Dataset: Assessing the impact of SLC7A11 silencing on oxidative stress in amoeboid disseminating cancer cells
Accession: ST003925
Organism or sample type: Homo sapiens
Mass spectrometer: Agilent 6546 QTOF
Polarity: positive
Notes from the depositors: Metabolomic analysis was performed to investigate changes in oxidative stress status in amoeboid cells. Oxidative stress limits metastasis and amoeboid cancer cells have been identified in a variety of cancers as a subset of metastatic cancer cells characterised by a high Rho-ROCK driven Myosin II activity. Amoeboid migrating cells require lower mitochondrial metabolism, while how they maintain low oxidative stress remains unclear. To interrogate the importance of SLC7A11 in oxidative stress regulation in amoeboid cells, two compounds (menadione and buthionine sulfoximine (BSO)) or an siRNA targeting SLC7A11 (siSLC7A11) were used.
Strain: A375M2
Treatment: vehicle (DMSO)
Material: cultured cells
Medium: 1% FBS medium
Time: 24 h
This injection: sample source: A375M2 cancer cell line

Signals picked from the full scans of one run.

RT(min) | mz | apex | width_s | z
12.49 | 1152.142 | 1.6e4 | 8 | 3
12.49 | 1294.038 | 1.5e4 | 12 | -
12.49 | 943.027 | 1.4e4 | 11 | -
12.49 | 1478.205 | 1.4e4 | 7 | -
12.49 | 1037.031 | 1.3e4 | 12 | -
12.49 | 943.121 | 1.2e4 | 9 | -
12.49 | 1293.818 | 1.2e4 | 10 | -
12.49 | 1149.487 | 1.2e4 | 9 | 3
12.49 | 1298.279 | 1.0e4 | 13 | 2
12.49 | 1039.324 | 1.0e4 | 8 | -
12.49 | 1294.158 | 9.5e3 | 13 | -
12.49 | 1315.669 | 9.1e3 | 11 | -
12.49 | 1169.460 | 8.4e3 | 7 | -
12.49 | 1039.032 | 8.1e3 | 8 | 2
12.49 | 1298.409 | 8.1e3 | 10 | 2
12.49 | 1478.618 | 8.0e3 | 8 | -
12.49 | 1318.152 | 7.4e3 | 7 | -
12.49 | 1173.691 | 7.0e3 | 8 | -
12.49 | 862.706 | 6.7e3 | 8 | -
12.51 | 1149.700 | 3.1e4 | 12 | 3
12.51 | 1293.159 | 2.0e4 | 9 | 2
12.51 | 1037.231 | 1.9e4 | 9 | -
12.51 | 1149.582 | 1.8e4 | 10 | -
12.51 | 1293.927 | 1.5e4 | 15 | -
12.51 | 1293.687 | 1.5e4 | 13 | -
12.51 | 1037.122 | 1.5e4 | 11 | -
12.51 | 1154.690 | 1.4e4 | 16 | -
12.51 | 1477.907 | 1.4e4 | 12 | -
12.51 | 1039.230 | 1.1e4 | 7 | -
12.51 | 298.316 | 1.1e4 | 6 | -
12.51 | 942.753 | 1.1e4 | 9 | -
12.51 | 1034.633 | 1.1e4 | 12 | -
12.51 | 941.391 | 1.1e4 | 7 | -
12.51 | 1320.539 | 1.0e4 | 6 | -
12.51 | 1039.627 | 1.0e4 | 9 | -
12.51 | 1315.522 | 9.6e3 | 7 | -
12.51 | 1163.917 | 9.2e3 | 9 | -
12.51 | 1152.034 | 8.9e3 | 8 | -
12.51 | 1315.550 | 8.8e3 | 7 | -
12.51 | 1154.151 | 8.8e3 | 9 | -
